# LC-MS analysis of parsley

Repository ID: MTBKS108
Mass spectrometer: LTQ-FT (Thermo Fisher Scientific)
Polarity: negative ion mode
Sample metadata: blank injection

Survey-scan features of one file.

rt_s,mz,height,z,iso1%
6047,463.2318,2.4e3,-,-
6047,797.4779,2.3e3,-,-
6047,510.1873,1.9e3,-,-
6047,450.2260,1.8e3,-,-
6047,459.2007,1.4e3,-,-
6049,523.2170,2.7e3,-,-
6049,405.2680,2.1e3,-,-
6049,442.2662,2.0e3,-,-
6049,745.5471,2.0e3,-,-
6049,472.2587,1.9e3,-,-
6049,414.2345,1.7e3,-,-
6049,527.0755,1.6e3,-,-
6049,828.5760,1.2e3,-,-
6049,443.2347,9.8e2,-,-
6052,442.2843,1.9e3,-,-
6052,927.8249,1.8e3,-,-
6052,533.2463,1.4e3,-,-
6052,647.5289,1.4e3,-,-
6052,422.7985,1.3e3,-,-
6052,796.4898,1.2e3,-,-
6054,325.1842,2.1e3,-,-
6054,678.5382,1.5e3,-,-
6054,446.2247,1.4e3,-,-
6057,391.2886,2.2e3,-,-
6057,1105.1008,2.1e3,-,-
6057,450.7896,1.8e3,-,-
6057,325.1452,1.6e3,-,-
6057,460.6134,1.6e3,-,-
6057,425.1832,1.5e3,-,-
6057,520.9709,1.3e3,-,-
6059,671.9691,2.6e3,-,-
6059,502.5075,2.4e3,-,-
6059,522.2211,1.8e3,-,-
6059,413.2497,1.5e3,-,-
6059,383.2412,1.1e3,-,-
6059,519.2399,1.1e3,-,-
6059,425.1974,8.0e2,-,-
6062,480.1736,2.2e3,-,-
6062,343.2675,1.9e3,-,-
6062,1094.9346,1.8e3,-,-
6062,705.4979,1.4e3,-,-
6062,825.5240,1.2e3,-,-
6062,390.2761,9.6e2,-,-
6064,611.6093,2.2e3,-,-
6064,562.5155,2.1e3,-,-
6064,404.2941,2.1e3,-,-
6064,325.1401,2.0e3,-,-
6064,394.8133,1.8e3,-,-
6064,400.2547,1.8e3,-,-
6064,422.2660,1.6e3,-,-
6064,297.1530,1.6e3,-,-
6064,471.2598,1.6e3,-,-
6064,532.2522,1.4e3,-,-
6064,263.2097,1.4e3,-,-
6064,276.3705,1.4e3,-,-
6067,368.5043,2.2e3,-,-
6067,921.2412,2.0e3,-,-
6067,479.3232,1.7e3,-,-
6067,520.2608,1.1e3,-,-
6069,502.4962,2.5e3,-,-
6069,1105.1147,2.3e3,-,-
6069,345.4699,2.1e3,-,-
6069,394.8200,1.7e3,-,-
6069,425.1888,1.7e3,-,-
6069,640.9694,1.1e3,-,-
6069,528.2904,9.3e2,-,-
6072,519.5896,2.5e3,-,-
6072,453.2527,2.2e3,-,-
6072,442.2657,2.1e3,-,-
6072,622.9580,1.7e3,-,-
6072,448.5410,1.6e3,-,-
6072,475.2323,1.6e3,-,-
6072,679.5007,1.3e3,-,-
6072,409.2913,9.9e2,-,-
6072,679.5319,9.4e2,-,-
6074,811.5242,1.7e3,-,-
6074,601.3453,1.5e3,-,-
6074,521.0958,9.3e2,-,-
6074,453.2789,7.9e2,-,-
6077,779.5359,2.2e3,-,-
6077,851.5159,1.2e3,-,-
6080,481.7810,2.3e3,-,-
6080,734.5516,2.1e3,-,-
6082,501.2842,2.5e3,-,-
6082,453.2632,2.4e3,-,-
6082,725.5338,1.5e3,-,-
6082,480.9222,1.5e3,-,-
6082,885.6095,1.5e3,-,-
6082,394.9759,1.2e3,-,-
6082,496.3136,1.1e3,-,-
6085,514.2415,1.7e3,-,-
6085,522.2284,1.6e3,-,-
6085,797.5466,1.6e3,-,-
6085,405.2864,1.4e3,-,-
6085,806.5145,1.4e3,-,-
6085,271.0677,1.4e3,-,-
6085,587.3219,1.2e3,-,-
6085,459.2006,1.2e3,-,-
6085,958.4082,1.2e3,-,-
6085,367.2465,1.1e3,-,-
